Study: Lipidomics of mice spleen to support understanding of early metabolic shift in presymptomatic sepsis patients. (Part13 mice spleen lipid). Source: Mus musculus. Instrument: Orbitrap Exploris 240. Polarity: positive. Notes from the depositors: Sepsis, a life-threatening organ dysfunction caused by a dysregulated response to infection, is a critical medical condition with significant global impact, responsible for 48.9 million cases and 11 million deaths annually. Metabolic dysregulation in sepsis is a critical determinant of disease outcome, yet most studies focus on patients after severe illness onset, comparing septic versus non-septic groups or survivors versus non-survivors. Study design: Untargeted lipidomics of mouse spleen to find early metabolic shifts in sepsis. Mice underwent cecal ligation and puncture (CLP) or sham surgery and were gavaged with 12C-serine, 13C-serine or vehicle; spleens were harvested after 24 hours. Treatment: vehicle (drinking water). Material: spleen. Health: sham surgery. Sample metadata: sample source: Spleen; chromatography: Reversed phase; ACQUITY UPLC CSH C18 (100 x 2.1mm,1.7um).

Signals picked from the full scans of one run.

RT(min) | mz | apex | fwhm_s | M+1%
12.63 | 785.653 | 8.5e5 | 12 | 44
12.67 | 780.591 | 3.6e5 | 13 | -
12.69 | 964.301 | 6.8e5 | 10 | 89
12.71 | 781.594 | 1.8e5 | 17 | -
12.77 | 1043.299 | 1.4e6 | 12 | 59
12.77 | 1006.167 | 3.9e5 | 12 | -
12.77 | 990.189 | 2.4e5 | 9 | -
12.78 | 1029.283 | 4.0e5 | 12 | -
12.78 | 991.185 | 2.5e5 | 11 | -
12.79 | 1026.283 | 7.1e5 | 12 | 93
12.80 | 665.506 | 1.8e5 | 17 | -
12.82 | 818.279 | 7.6e5 | 12 | 75
12.82 | 741.195 | 7.3e5 | 11 | 69
12.82 | 610.541 | 5.1e5 | 12 | 48
12.82 | 990.238 | 2.9e5 | 14 | -
12.83 | 718.295 | 3.6e5 | 13 | -
12.84 | 1015.267 | 1.1e6 | 12 | 57
12.84 | 818.565 | 4.0e5 | 13 | 50
12.84 | 631.470 | 2.9e5 | 11 | 45
12.84 | 665.534 | 1.9e5 | 8 | -
12.85 | 660.553 | 3.2e5 | 16 | -
12.86 | 615.496 | 4.5e5 | 12 | 42
12.94 | 639.640 | 2.9e5 | 11 | -
12.96 | 566.551 | 7.3e5 | 13 | 39
12.96 | 548.540 | 4.2e5 | 12 | -
12.97 | 588.533 | 3.6e5 | 13 | -
13.00 | 838.632 | 7.5e5 | 15 | -
13.01 | 864.648 | 9.3e5 | 16 | 59
13.04 | 839.635 | 4.1e5 | 17 | -
13.05 | 990.188 | 5.8e5 | 6 | -
13.06 | 1026.283 | 1.0e6 | 7 | 88
13.06 | 1005.167 | 8.0e5 | 6 | 86
13.06 | 991.187 | 5.9e5 | 7 | 69
13.06 | 989.187 | 4.5e5 | 6 | -
13.06 | 967.211 | 4.2e5 | 7 | -
13.06 | 288.922 | 2.7e5 | 153 | -
13.06 | 1011.251 | 2.0e5 | 8 | -
13.07 | 1016.266 | 7.5e5 | 7 | 43
13.07 | 970.208 | 3.0e5 | 8 | -
13.07 | 730.575 | 2.4e5 | 7 | 53
13.07 | 877.160 | 2.1e5 | 5 | 58
13.08 | 1072.234 | 5.6e5 | 6 | 90
13.08 | 1049.208 | 2.9e5 | 7 | -
13.08 | 798.637 | 1.8e5 | 11 | 55
13.09 | 908.238 | 1.1e6 | 6 | -
13.09 | 909.239 | 1.1e6 | 6 | 80
13.09 | 720.555 | 3.0e5 | 7 | 39
13.09 | 510.524 | 2.0e5 | 5 | -
13.11 | 1120.224 | 1.8e5 | 5 | 71
13.12 | 1193.316 | 5.1e5 | 5 | 62
13.12 | 313.274 | 2.5e5 | 4 | -
13.12 | 782.572 | 2.5e5 | 4 | -
13.12 | 724.534 | 2.4e5 | 5 | -
13.12 | 593.514 | 2.3e5 | 4 | -
13.12 | 677.467 | 2.3e5 | 3 | -
13.12 | 1118.223 | 2.1e5 | 5 | -
13.12 | 856.635 | 1.9e5 | 5 | -
13.12 | 1058.258 | 1.9e5 | 6 | -
13.13 | 638.572 | 1.2e6 | 4 | 43
13.13 | 652.588 | 7.8e5 | 4 | 44
13.13 | 1190.315 | 6.8e5 | 9 | -
13.13 | 802.285 | 6.3e5 | 3 | 79
13.13 | 1208.003 | 4.3e5 | 3 | 83
13.13 | 368.425 | 4.3e5 | 7 | -
13.13 | 526.431 | 4.0e5 | 9 | -
13.13 | 1311.250 | 3.9e5 | 4 | 91
13.13 | 1256.187 | 3.8e5 | 3 | -
13.13 | 1060.257 | 3.1e5 | 5 | -
13.13 | 784.575 | 3.1e5 | 3 | -
13.13 | 1164.285 | 2.9e5 | 5 | -
13.13 | 1314.247 | 2.1e5 | 3 | -
13.13 | 730.536 | 2.1e5 | 5 | -
13.13 | 766.573 | 2.0e5 | 5 | -
13.13 | 966.315 | 1.9e5 | 5 | -
13.13 | 804.588 | 1.9e5 | 4 | -
13.15 | 651.144 | 8.8e5 | 5 | 64
13.15 | 834.258 | 6.1e5 | 4 | 74
13.15 | 789.576 | 3.3e5 | 4 | -
13.16 | 778.576 | 1.1e6 | 8 | -
13.16 | 723.532 | 7.6e5 | 4 | -
13.16 | 787.076 | 7.3e5 | 3 | -
13.16 | 1198.218 | 4.5e5 | 3 | -
13.17 | 1253.281 | 8.3e5 | 3 | -
13.18 | 745.548 | 2.1e6 | 5 | -
13.18 | 799.590 | 1.2e6 | 8 | -
13.18 | 684.201 | 1.0e6 | 3 | -
13.18 | 796.084 | 1.0e6 | 8 | -
13.18 | 825.607 | 6.8e5 | 7 | -
13.18 | 758.059 | 6.6e5 | 7 | -
13.19 | 359.028 | 2.1e6 | 4 | 38
13.19 | 1119.349 | 1.9e6 | 3 | -
13.19 | 890.660 | 1.8e6 | 5 | -
13.19 | 1099.319 | 1.8e6 | 5 | -
13.19 | 832.609 | 1.6e6 | 7 | -
13.19 | 268.978 | 1.5e6 | 5 | -
13.19 | 840.649 | 1.4e6 | 8 | 62
13.19 | 285.010 | 1.4e6 | 3 | -
13.19 | 371.101 | 1.3e6 | 5 | -
13.19 | 785.203 | 1.1e6 | 6 | -
13.19 | 756.634 | 1.1e6 | 4 | -
13.19 | 268.081 | 1.0e6 | 4 | -
13.19 | 836.616 | 9.9e5 | 8 | -
13.19 | 268.331 | 9.8e5 | 3 | -
13.19 | 794.583 | 9.6e5 | 8 | -
13.19 | 834.612 | 9.4e5 | 10 | -
13.19 | 740.550 | 9.4e5 | 5 | -
13.19 | 783.700 | 9.3e5 | 5 | -
13.19 | 752.557 | 8.4e5 | 6 | -
13.19 | 268.580 | 8.4e5 | 3 | -
13.19 | 807.590 | 8.0e5 | 6 | -
13.19 | 728.962 | 7.6e5 | 5 | -
13.19 | 859.631 | 6.2e5 | 14 | -
13.20 | 1135.254 | 2.0e6 | 9 | 93
13.20 | 803.588 | 1.6e6 | 5 | 52
13.20 | 816.597 | 1.4e6 | 6 | 61
13.20 | 776.571 | 1.3e6 | 6 | 50
13.20 | 750.556 | 1.1e6 | 11 | -
13.20 | 770.063 | 1.0e6 | 5 | 104
13.20 | 798.590 | 9.1e5 | 6 | -
13.20 | 783.575 | 9.0e5 | 8 | -
13.20 | 570.458 | 6.3e5 | 8 | -
13.21 | 767.065 | 1.7e6 | 4 | -
13.21 | 812.594 | 1.3e6 | 3 | -
13.21 | 360.363 | 1.3e6 | 31 | -
13.21 | 774.068 | 1.1e6 | 5 | 137
13.21 | 789.080 | 1.1e6 | 8 | -
13.21 | 830.608 | 9.7e5 | 5 | -
13.21 | 792.585 | 9.6e5 | 7 | -
13.21 | 818.225 | 7.7e5 | 6 | -
13.22 | 1027.284 | 2.0e6 | 5 | 99
13.22 | 1026.282 | 1.7e6 | 5 | -
13.22 | 768.552 | 1.4e6 | 6 | -
13.22 | 759.561 | 1.2e6 | 5 | -
13.22 | 810.846 | 1.1e6 | 3 | -
13.22 | 716.523 | 7.8e5 | 3 | -
13.23 | 664.587 | 2.0e6 | 3 | 58
13.23 | 678.604 | 1.9e6 | 3 | 41
13.23 | 1058.255 | 1.4e6 | 7 | 96
13.23 | 876.304 | 1.2e6 | 4 | -
13.23 | 877.304 | 1.1e6 | 3 | 65
13.23 | 1061.256 | 1.1e6 | 7 | -
13.23 | 794.082 | 1.0e6 | 12 | -
13.23 | 792.459 | 8.1e5 | 5 | -
13.23 | 817.977 | 7.7e5 | 6 | -
13.23 | 819.853 | 6.3e5 | 6 | -
13.23 | 619.529 | 6.2e5 | 3 | -
13.23 | 778.913 | 5.6e5 | 8 | -
13.23 | 300.145 | 4.6e5 | 22 | -
13.24 | 850.669 | 1.1e6 | 5 | 50
13.24 | 814.348 | 1.0e6 | 3 | -
13.24 | 808.592 | 9.1e5 | 5 | -
13.24 | 796.211 | 8.4e5 | 4 | -
13.24 | 801.589 | 8.0e5 | 8 | -
13.24 | 834.255 | 7.9e5 | 5 | 79
13.24 | 788.702 | 7.7e5 | 8 | -
13.24 | 808.844 | 7.4e5 | 6 | -
13.24 | 753.445 | 7.2e5 | 5 | -
13.24 | 759.894 | 7.0e5 | 4 | -
13.24 | 753.557 | 6.3e5 | 6 | -
13.24 | 829.108 | 6.1e5 | 5 | -
13.24 | 770.693 | 5.0e5 | 5 | -
13.24 | 468.390 | 4.4e5 | 7 | -
13.24 | 1009.747 | 4.4e5 | 7 | -
13.24 | 904.275 | 4.2e5 | 4 | -
13.24 | 784.244 | 3.9e5 | 5 | -
13.24 | 779.827 | 3.8e5 | 4 | -
13.25 | 743.548 | 7.8e5 | 5 | -
13.25 | 618.582 | 7.5e5 | 3 | -
13.25 | 795.587 | 5.9e5 | 11 | -
13.25 | 795.961 | 5.7e5 | 3 | -
13.25 | 640.563 | 5.5e5 | 3 | -
13.25 | 828.733 | 5.0e5 | 7 | -
13.25 | 1126.085 | 3.9e5 | 3 | -
13.26 | 751.555 | 8.4e5 | 8 | -
13.26 | 788.577 | 7.7e5 | 10 | -
13.26 | 803.467 | 7.4e5 | 6 | -
13.26 | 803.339 | 7.3e5 | 5 | -
13.26 | 756.557 | 7.0e5 | 5 | -
13.26 | 1140.594 | 6.4e5 | 7 | -
13.26 | 782.570 | 5.2e5 | 8 | -
13.26 | 1140.342 | 5.2e5 | 6 | -
13.26 | 821.354 | 5.0e5 | 9 | -
13.26 | 783.328 | 4.7e5 | 5 | -
13.26 | 803.214 | 4.6e5 | 5 | -
13.28 | 780.591 | 2.0e6 | 5 | -
13.28 | 799.669 | 2.0e6 | 5 | 50
13.28 | 810.598 | 8.6e5 | 9 | -
13.28 | 810.472 | 7.5e5 | 3 | -
13.28 | 836.115 | 7.2e5 | 7 | -
13.28 | 779.575 | 6.7e5 | 8 | -
13.28 | 766.235 | 6.6e5 | 9 | -
13.28 | 798.087 | 6.4e5 | 5 | -
13.28 | 816.099 | 6.3e5 | 6 | -
13.28 | 1049.205 | 5.7e5 | 5 | -
13.28 | 843.371 | 5.5e5 | 5 | -
13.28 | 815.976 | 4.9e5 | 7 | -
13.28 | 776.080 | 4.8e5 | 9 | -
13.28 | 763.118 | 4.7e5 | 6 | -
13.28 | 780.796 | 4.7e5 | 5 | -
13.28 | 784.955 | 3.6e5 | 6 | -
